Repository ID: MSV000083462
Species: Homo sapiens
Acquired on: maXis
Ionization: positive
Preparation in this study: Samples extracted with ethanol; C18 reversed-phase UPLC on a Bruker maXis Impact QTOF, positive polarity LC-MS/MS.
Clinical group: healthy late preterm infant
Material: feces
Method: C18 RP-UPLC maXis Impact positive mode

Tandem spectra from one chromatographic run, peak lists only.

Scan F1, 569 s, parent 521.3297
184.0700=4 225.1105=8 519.3712=4 521.3278=100

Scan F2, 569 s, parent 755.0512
99.0822=4 115.0781=11 116.0794=3 117.0921=22 138.0534=3 157.1049=10 157.1237=7 175.1358=11 184.0753=100 185.0812=4 185.1170=4 186.1256=10 215.1504=3 233.1779=12 313.2017=4 331.2133=4 387.2407=4 389.2531=15 411.3653=4 445.2789=4 447.2957=15 448.3005=4 470.2922=4 503.3216=3 505.3366=21 506.3447=4 563.3792=12 564.3884=6 621.4272=9 622.4220=4 679.4676=10 680.4753=4 737.5022=8 738.5048=5 752.5241=4 752.5715=5

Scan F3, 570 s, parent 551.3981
165.0968=3 239.1276=16 262.2555=2 280.2650=3 295.1519=2 296.1559=2 296.2596=2 313.2764=4 509.3300=4 549.4238=3 549.4932=2 551.3974=100

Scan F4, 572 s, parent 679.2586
138.0581=2 168.0693=3 184.0753=14 264.2714=3 282.2851=4 300.2874=2 337.1086=55 338.1143=9 365.1403=100 366.1441=23 367.1482=2 538.5253=6 664.6306=5 677.4639=3

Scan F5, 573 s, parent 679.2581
184.0753=12 264.2710=5 282.2820=3 337.1084=49 338.1108=10 365.1403=100 366.1444=19 367.1439=3 538.5275=4 539.5299=2 664.6326=4 677.4720=3

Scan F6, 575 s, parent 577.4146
239.1269=12 261.1109=5 264.2719=16 337.1064=11 338.1122=3 339.2865=5 365.1437=7 575.4304=7 577.4131=100

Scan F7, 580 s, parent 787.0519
87.0453=2 99.0805=2 115.0790=2 117.0911=4 157.1051=2 157.1233=2 175.1350=3 184.0754=50 185.0774=3 186.1251=2 215.1481=2 233.1774=2 291.2167=1 313.2047=2 331.2127=2 337.1075=7 389.2547=7 447.2989=7 448.3011=2 471.3124=8 472.3165=2 505.3402=5 506.3429=1 563.3839=6 564.3829=2 606.6222=4 607.6243=1 621.4251=6 622.4280=2 679.4650=4 680.4728=3 737.5101=3 738.5160=1 783.5873=2 785.5435=17 787.0516=100

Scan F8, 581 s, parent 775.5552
99.0812=7 115.0770=18 117.0927=29 137.1093=5 157.1086=8 157.1231=12 175.1340=25 184.0751=100 185.0781=5 186.1241=11 231.1633=4 233.1774=11 264.2701=7 313.2036=9 331.2118=5 387.2364=8 389.2585=19 390.2570=5 445.2859=4 447.2984=22 448.2996=6 497.3281=4 503.3213=9 505.3415=19 506.3409=7 563.3821=21 564.3811=6 619.4020=4 621.4219=17 622.4320=8 677.4617=6 679.4722=11 680.4664=5 737.5045=11 738.5114=5 772.5406=4

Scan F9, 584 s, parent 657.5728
83.0871=2 97.1027=2 109.1010=3 135.1188=2 149.1333=3 247.2446=4 252.2710=3 264.2705=18 265.2569=15 266.2570=3 282.2817=35 283.2845=9 300.2922=15 301.2990=6 318.3019=2 339.2927=100 340.2954=28 356.3571=4 357.3006=2 603.5391=34 604.5452=18 605.5439=3 620.6014=9 621.5479=2 621.6066=5 638.6124=35 639.6174=16 640.6194=3

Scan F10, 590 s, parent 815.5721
87.0465=2 99.0820=3 115.0759=2 117.0921=5 157.1047=3 157.1259=2 175.1346=3 184.0752=17 186.1251=5 215.1469=2 233.1782=2 244.1683=1 291.2216=2 331.2118=3 337.1084=4 338.1140=1 389.2548=7 390.2539=2 447.2950=6 448.3028=2 503.3229=1 505.3379=6 506.3468=2 563.3793=7 564.3825=2 621.4252=5 622.4354=2 634.5880=2 652.5882=1 679.4672=4 680.4728=2 737.5087=4 738.5198=2 795.5482=3 796.5556=2 815.5703=100

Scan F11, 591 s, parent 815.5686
99.0820=2 115.0768=2 117.0931=6 157.1066=3 157.1232=4 175.1366=4 184.0751=10 186.1267=5 206.1394=1 215.1478=2 233.1751=2 244.1688=2 255.1572=1 313.2053=2 331.2176=2 337.1101=2 371.2434=1 389.2548=5 390.2561=1 445.2834=1 447.2977=8 448.2971=2 505.3356=5 506.3415=2 563.3826=5 564.3846=2 621.4197=5 622.4269=2 652.5993=2 679.4633=4 680.4728=2 737.5071=4 738.5139=2 795.5566=3 796.5659=1 815.5703=100

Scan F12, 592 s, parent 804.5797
81.0316=12 99.0828=19 108.0883=22 115.0770=43 117.0926=99 137.1081=13 157.1228=42 175.1343=78 176.1362=13 184.0755=100 186.1260=37 233.1768=38 255.1612=14 313.2033=16 331.2131=18 371.2465=21 389.2536=60 390.2578=12 445.2786=16 447.2977=73 448.2992=32 505.3401=52 506.3452=17 561.3687=20 563.3817=59 564.3857=19 619.4115=13 621.4268=49 622.4268=18 679.4698=48 680.4734=17 735.5040=11 737.5077=38 738.5172=16 795.5473=26 796.5613=15

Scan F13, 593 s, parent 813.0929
99.0820=33 108.0868=15 115.0746=27 117.0936=100 157.1043=36 157.1242=33 175.1341=70 184.0749=93 186.1260=51 215.1509=18 233.1772=40 244.1699=17 291.2195=16 302.2112=15 313.2022=19 331.2152=31 337.1089=21 389.2542=61 445.2827=17 447.2954=63 448.3006=17 497.3284=16 505.3385=54 506.3500=16 563.3807=74 564.3806=25 621.4216=57 622.4260=24 634.5750=21 635.5838=23 652.5941=19 679.4647=56 680.4687=24 737.5125=40 738.5121=23 795.5503=41

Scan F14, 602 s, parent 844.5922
81.0313=2 99.0807=4 115.0759=2 117.0916=8 157.1061=5 175.1357=4 185.1193=2 186.1256=7 187.1255=1 215.1485=2 233.1782=4 244.1673=3 273.1868=2 302.2096=1 313.1989=2 331.2169=2 389.2531=8 390.2505=1 447.2955=5 487.3332=1 503.3250=1 505.3381=7 506.3372=3 563.3778=7 564.3854=3 621.4258=10 622.4299=4 623.4316=1 677.4438=2 679.4651=5 680.4833=2 737.5059=5 738.5057=2 795.5472=3 842.1239=1 844.5914=100

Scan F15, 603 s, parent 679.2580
184.0753=3 243.0968=2 337.1075=57 338.1117=13 365.1397=100 366.1435=20 367.1463=4 677.4812=7

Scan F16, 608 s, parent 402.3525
107.0485=2 108.0580=3 109.0676=6 121.0650=2 123.0463=2 136.0540=30 137.0607=100 138.0675=35 139.0751=4 149.0634=4 149.0965=4 150.0690=16 151.0777=3 163.0758=14 177.0925=69 178.0985=9 179.1035=2 191.1071=9 192.1129=3 359.2954=2 399.3129=4 400.3137=6 402.3543=44

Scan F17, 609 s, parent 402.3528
105.0324=4 107.0500=6 121.0651=6 136.0528=38 137.0610=100 138.0677=56 149.0963=4 150.0693=23 163.0777=23 177.0924=82 178.0977=9 191.1094=9 192.1148=8 399.3033=6 400.3171=8 402.3519=60

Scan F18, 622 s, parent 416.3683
122.0739=3 123.0816=3 150.0687=21 151.0768=100 152.0815=14 164.0833=3 177.0925=4 191.1083=18 192.1115=3 416.3686=26

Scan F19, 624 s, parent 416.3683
122.0732=3 123.0808=3 150.0688=20 151.0766=100 152.0818=15 164.0848=3 177.0924=3 191.1085=18 192.1116=2 416.3682=23

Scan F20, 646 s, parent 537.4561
252.2715=14 264.2707=100 265.2731=16 282.2816=21 283.2843=4 309.8169=3 318.7942=4 336.8033=8 363.7955=3 381.8004=7 408.7885=3 426.7994=5 444.8185=2 471.7988=2 489.8099=3 520.5146=4 537.4509=29

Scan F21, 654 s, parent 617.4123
174.9913=16 185.0087=11 189.0064=36 191.0051=7 199.0028=6 199.0284=10 203.0205=19 225.0433=19 227.0396=10 229.0367=6 239.0578=10 250.2571=10 251.2570=7 253.0755=11 257.2105=6 264.2678=15 267.0913=10 279.0910=8 331.9570=15 333.1421=8 333.2068=6 335.1556=34 337.1695=100 338.1743=17 339.1658=29 339.2957=12 393.9726=16 412.3697=12 413.9805=14 415.9739=16 455.9941=12 475.9995=15 477.9937=35 540.0095=85 558.0161=33 615.4954=7

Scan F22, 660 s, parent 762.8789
87.0453=58 99.0812=26 108.0856=37 115.0770=51 117.0905=68 157.1251=45 174.0741=25 175.1350=100 203.0942=36 215.1474=27 233.1729=25 261.1343=26 331.2094=31 371.2422=25 380.2483=51 389.2524=57 409.2770=26 409.7719=30 438.2928=52 438.7877=53 447.2951=90 467.3185=47 467.8105=24 496.3331=63 496.8349=58 505.3286=45 525.3543=37 525.8536=37 554.3759=45 554.8863=26 563.3812=67 621.4254=73 679.4663=77 680.4570=25 737.5078=79 738.5168=50

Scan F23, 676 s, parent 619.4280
174.9918=9 183.0299=5 185.0130=5 189.0072=20 191.0023=8 199.0031=4 199.0276=7 201.0088=4 203.0217=10 213.0422=4 223.0995=5 225.0432=13 226.0461=4 227.0398=6 229.0366=5 239.0362=4 239.0596=10 241.0559=5 253.0715=4 267.0919=4 335.1597=16 336.1706=4 337.1694=100 338.1730=20 339.1648=34 340.1650=6 393.9753=7 413.9753=5 415.9721=6 455.9852=4 475.9968=9 477.9915=20 540.0087=44 541.0045=5 558.0213=17 617.5160=4

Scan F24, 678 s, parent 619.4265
174.9900=7 181.0537=4 185.0119=9 185.0492=4 187.0052=4 189.0070=18 191.0012=6 199.0043=9 199.0284=7 203.0221=14 205.0197=4 213.0422=4 225.0436=16 227.0382=6 229.0375=6 239.0591=14 241.0552=5 253.0742=5 331.9510=4 335.1578=16 336.1639=4 337.1691=100 338.1714=25 339.1655=35 340.1664=8 351.9618=6 393.9746=7 413.9798=5 415.9743=7 455.9889=8 475.9980=9 477.9931=16 540.0093=46 541.0051=4 558.0176=17 617.5112=9

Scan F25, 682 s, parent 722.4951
439.2050=11 440.2135=6 495.2708=75 496.2746=36 497.2831=5 551.3320=100 552.3387=33 553.3425=6 607.3966=89 608.3966=43 609.3995=9 663.4579=67 664.4654=37 665.4753=6 685.3806=5 685.4388=72 686.4400=12

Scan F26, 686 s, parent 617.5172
115.9661=2 133.9763=1 135.1216=1 174.9905=2 185.0094=2 189.0062=4 203.0233=3 213.0420=1 217.0380=1 225.0413=2 239.0562=3 253.0740=1 331.9654=1 335.1546=2 337.1693=8 338.1708=2 339.1619=1 351.9577=1 353.1817=1 393.9719=2 413.9800=2 455.9981=2 475.9972=3 477.9892=6 540.0084=10 558.0168=6 615.5042=4 615.5775=2 617.5147=100

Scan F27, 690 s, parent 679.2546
115.0757=3 337.1056=44 338.1104=12 365.0784=3 365.1383=100 366.1408=23 367.1438=7 409.2655=3 467.3183=4 677.4055=3

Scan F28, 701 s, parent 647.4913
109.1014=3 189.0110=3 237.1155=2 245.0392=3 252.2688=16 263.2372=3 264.1924=2 264.2693=100 265.2726=13 266.2831=3 282.2807=25 283.2839=4 309.2779=5 313.2723=2 335.1685=5 337.1104=3 337.1708=3 337.2769=6 338.2813=4 339.1655=2 339.2907=10 341.1768=3 411.2075=5 413.2117=3 612.6189=3 630.6176=10 631.6251=4

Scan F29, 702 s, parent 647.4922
95.0872=3 115.9657=2 135.1210=2 189.0065=3 252.2705=8 264.2704=100 265.2723=14 282.2791=17 283.2816=3 335.1651=4 337.1137=4 337.1689=3 337.2735=7 339.1794=4 339.2921=8 411.2219=2 413.2194=2 630.6191=5 631.6221=4

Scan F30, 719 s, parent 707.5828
117.0886=2 157.1254=2 175.1362=2 313.1968=3 322.2089=4 342.2229=3 351.2277=2 365.0895=5 365.1366=70 366.1419=20 367.1385=2 380.2429=3 380.7538=2 389.2603=3 390.2583=3 409.2723=5 410.2720=3 437.2799=3 438.2949=6 438.7930=4 447.2912=7 467.3013=5 467.8166=2 505.3370=4 563.3708=3 564.3940=3 612.4178=3 621.4151=5 640.4429=2 641.4524=3 707.5825=100

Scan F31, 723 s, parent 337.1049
153.0023=3 174.9904=4 335.1828=12 337.1054=100

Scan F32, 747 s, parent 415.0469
105.0338=43 149.0599=100 150.0631=11 150.9830=17 168.9949=5 177.0009=3 195.0121=15 212.9840=14 230.9932=8 238.9999=30 257.0140=5 265.0150=7 283.0284=28
